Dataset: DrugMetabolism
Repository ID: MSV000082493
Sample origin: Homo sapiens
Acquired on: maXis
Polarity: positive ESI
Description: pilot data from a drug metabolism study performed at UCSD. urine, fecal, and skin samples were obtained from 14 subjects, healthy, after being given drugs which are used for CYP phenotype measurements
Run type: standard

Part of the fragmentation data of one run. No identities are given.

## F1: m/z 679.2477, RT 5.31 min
Large: 337.103,365.137,366.139 | Small: 173.094,194.998,265.963,338.113,338.786,367.118,561.140

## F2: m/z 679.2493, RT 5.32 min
Large: 337.108,365.137,366.141 | Small: 302.035,338.107,353.298,367.141,388.975,510.149,619.270

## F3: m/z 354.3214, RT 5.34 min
Large: 313.295,331.303,332.312,354.326 | Small: 77.001,97.042,117.063,129.071,131.094,315.988

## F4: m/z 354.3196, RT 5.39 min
Large: 77.000,131.086,313.295,331.306,332.306,354.316 | Small: 95.014,145.099,295.283,320.815

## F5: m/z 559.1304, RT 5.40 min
Large: 559.131 | Small: 115.077,221.991,223.061,225.044,373.101,470.961,507.172,511.740,517.006

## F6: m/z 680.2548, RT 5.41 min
Large: 337.108,365.135,366.141 | Small: 181.919,243.101,319.237,338.112,338.147,411.321,459.881

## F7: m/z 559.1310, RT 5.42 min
Large: 559.132 | Small: 223.066,225.065,285.024,300.068,301.060,357.070,358.073,372.093,373.099

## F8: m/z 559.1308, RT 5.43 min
Large: 559.129 | Small: 223.060,224.067,225.056,291.907,300.066,301.056,337.107,357.070,538.941

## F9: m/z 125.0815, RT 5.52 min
Large: 98.959,108.052,115.960,116.968,125.083

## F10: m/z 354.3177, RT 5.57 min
Large: 313.289,314.302,331.304,332.311,333.307 | Small: 163.107,177.123,226.950,251.118,288.022

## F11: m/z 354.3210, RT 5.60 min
Large: 131.086,295.287,313.290,314.295,331.303,332.302,349.312,354.318 | Small: 77.000,315.293

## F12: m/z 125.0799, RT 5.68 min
Large: 84.039,115.958,116.967,119.955,125.083 | Small: 81.040

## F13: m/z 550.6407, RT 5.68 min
Large: 90.971,126.099,337.102,338.106,403.170,512.423,547.474,548.050,548.331,549.048

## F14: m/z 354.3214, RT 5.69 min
Large: 313.289,331.303,332.304,354.319 | Small: 77.001,131.084,147.082,153.163,314.292,349.310

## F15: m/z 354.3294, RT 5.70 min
Large: 313.288,331.303,332.311 | Small: 116.965,127.094,131.098,162.099,195.141,263.883,314.293

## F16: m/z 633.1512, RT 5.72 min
Large: 633.148 | Small: 223.059,285.026,299.067,355.069,356.064,357.068,373.101,447.122,617.266

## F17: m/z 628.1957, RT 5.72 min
Large: 223.062,297.081,299.063,355.072,356.071,371.103,372.102,391.298,445.117,625.034

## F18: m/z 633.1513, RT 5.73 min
Large: 633.150 | Small: 223.063,297.081,299.045,301.067,357.070,358.064,371.102,373.101,374.104

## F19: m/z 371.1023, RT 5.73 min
Large: 91.051,281.052,285.009,299.063,331.314,355.069,356.075,357.069,369.282 | Small: 237.160

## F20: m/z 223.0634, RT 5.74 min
Large: 149.021,153.959,160.942,182.957,200.973,206.781,223.062 | Small: 136.093,198.977,208.030

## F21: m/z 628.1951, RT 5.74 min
Large: 223.063,225.039,225.066,297.084,355.072,371.102,372.105,445.119,447.117,625.038

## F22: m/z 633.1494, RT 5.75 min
Large: 633.152 | Small: 337.110,357.066,372.101,373.093,389.836,460.272,500.943,511.073,630.445

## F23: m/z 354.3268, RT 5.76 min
Large: 313.294,331.301 | Small: 95.009,111.113,131.087,147.083,269.100,295.279,314.294,332.304

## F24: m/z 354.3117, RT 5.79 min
Large: 97.098,103.055,131.086,147.084,272.867,313.293,326.801,331.303,332.307,349.318

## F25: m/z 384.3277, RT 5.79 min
Large: 384.328 | Small: 121.058,142.120,303.302,321.318,323.141,338.351,339.146,351.231,382.136

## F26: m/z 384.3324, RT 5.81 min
Large: 384.329 | Small: 114.090,123.037,151.145,163.169,314.917,321.312,338.332,349.152,362.821

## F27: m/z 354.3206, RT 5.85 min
Large: 77.000,313.294,331.304,354.320 | Small: 79.016,111.117,131.086,147.082,332.309,349.310

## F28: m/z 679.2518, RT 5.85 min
Large: 337.103,365.136,366.140 | Small: 102.060,285.813,338.107,339.116,367.144,477.678,659.249

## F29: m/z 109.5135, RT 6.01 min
Large: 85.072,88.001,97.006

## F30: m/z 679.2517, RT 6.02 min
Large: 337.106,365.136,366.140 | Small: 190.903,298.279,338.110,365.381,366.089

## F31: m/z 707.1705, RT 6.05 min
Large: 365.132,707.169 | Small: 223.061,287.007,355.074,357.066,366.147,371.101,373.097,447.120

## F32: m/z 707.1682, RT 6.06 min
Large: 365.137,707.167 | Small: 225.040,337.104,355.077,366.133,371.104,373.098,429.089,446.130

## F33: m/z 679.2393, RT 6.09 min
Large: 337.104,365.138,366.139 | Small: 229.151,230.143,338.110,367.135,505.255,559.384,676.131

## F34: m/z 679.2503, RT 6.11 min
Large: 337.105,365.137,366.142 | Small: 165.030,179.113,299.065,338.110,339.120,367.148,664.439

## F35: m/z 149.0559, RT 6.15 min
Large: 149.057 | Small: 116.969,130.955

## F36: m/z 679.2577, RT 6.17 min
Large: 337.106,365.136,366.140 | Small: 171.059,270.792,338.106,339.104

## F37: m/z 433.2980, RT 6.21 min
Large: 179.005,190.898,210.988,267.089,281.101,433.296 | Small: 196.995,213.003,365.188,414.919

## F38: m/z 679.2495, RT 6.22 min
Large: 337.107,365.136 | Small: 255.001,338.117,366.135,367.140,636.025

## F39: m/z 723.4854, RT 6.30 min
Large: 551.328,607.393,663.456,664.456,685.436,686.439 | Small: 439.201,495.269,552.332,608.399

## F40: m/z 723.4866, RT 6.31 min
Large: 383.136,495.268,551.333,552.331,607.391,608.403,663.456,664.456,665.455,685.435

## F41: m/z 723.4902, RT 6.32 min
Large: 439.206,495.268,551.329,607.391,608.389,663.453,664.458,685.434 | Small: 665.463,686.442

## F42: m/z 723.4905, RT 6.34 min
Large: 495.267,551.325,607.392,608.395,663.454,664.460,685.437 | Small: 383.141,552.334,686.439

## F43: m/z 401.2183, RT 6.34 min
Large: 115.958,352.677,353.182,353.677,354.180,357.996,378.011,379.003,387.005,399.314

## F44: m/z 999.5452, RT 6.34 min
Large: 337.104,338.110,685.431 | Small: 336.975,338.058,339.111,686.429

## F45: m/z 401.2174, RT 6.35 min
Large: 352.680,353.181,353.680,354.180,367.998,378.002,379.002,387.004,399.303 | Small: 389.708

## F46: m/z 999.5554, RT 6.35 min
Large: 337.106,338.106,685.442 | Small: 339.114,686.437,686.483,999.543

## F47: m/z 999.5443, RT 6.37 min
Large: 337.107 | Small: 338.109,339.106,685.437,686.441,703.449

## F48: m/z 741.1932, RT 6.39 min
Large: 239.096,299.059,300.061,301.059,359.025,415.033,429.092,430.087,503.108,504.103

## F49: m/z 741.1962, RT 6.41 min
Large: 239.093,281.053,299.063,300.061,355.073,359.036,429.089,503.110,504.105,505.107

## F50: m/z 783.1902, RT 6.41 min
Large: 124.083,781.186,783.181 | Small: 225.062,300.065,355.075,358.059,373.126,607.395,663.451

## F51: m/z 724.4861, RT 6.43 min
Large: 495.263,551.329,607.391,608.392,663.451,664.457,685.437,686.439 | Small: 552.328,665.461

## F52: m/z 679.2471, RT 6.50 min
Large: 337.106,365.137,366.144 | Small: 176.999,217.108,338.107,365.077,417.096,663.462,664.456

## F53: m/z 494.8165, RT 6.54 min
Large: 336.804,363.782,381.801,426.798,428.797,489.809 | Small: 364.797,469.811,487.815,492.313

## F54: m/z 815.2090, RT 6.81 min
Large: 239.096,285.007,299.064,355.072,356.072,429.095 | Small: 221.087,225.041,301.049,359.025

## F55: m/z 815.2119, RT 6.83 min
Large: 221.082,239.094,281.050,299.063,355.070,356.074,357.071,359.028 | Small: 415.033,503.104

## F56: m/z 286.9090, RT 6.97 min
Large: 217.886,230.879,235.896,240.886,243.884,245.884,261.892,262.892,263.889,281.900

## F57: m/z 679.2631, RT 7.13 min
Large: 337.103,365.135,366.140 | Small: 338.108,367.145

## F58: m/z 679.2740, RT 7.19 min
Large: 337.105,365.136,366.142 | Small: 338.111,367.148

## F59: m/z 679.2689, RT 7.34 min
Large: 337.106,365.138,366.141 | Small: 115.956,195.049,338.106,339.109,365.198,367.150,565.558

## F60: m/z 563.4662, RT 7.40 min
Large: 209.118,237.111,281.296,282.280,293.172,309.325,310.311,327.338,507.404,563.464

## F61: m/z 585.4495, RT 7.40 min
Large: 175.137,585.449 | Small: 289.936,304.931,305.050,337.092,370.840,455.658,540.998,582.319

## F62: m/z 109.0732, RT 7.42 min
Large: 109.073 | Small: 97.005,98.510,100.012

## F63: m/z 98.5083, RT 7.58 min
Large: 77.996,87.000,96.006,97.005 | Small: 81.932,88.946,90.941,94.995

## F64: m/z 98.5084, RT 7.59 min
Large: 77.992,87.000,96.006 | Small: 86.003,88.002,88.946,90.952

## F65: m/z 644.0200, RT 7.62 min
Large: 644.011 | Small: 184.077,227.894,320.827,466.172,470.444,528.674,540.418,544.206,611.238
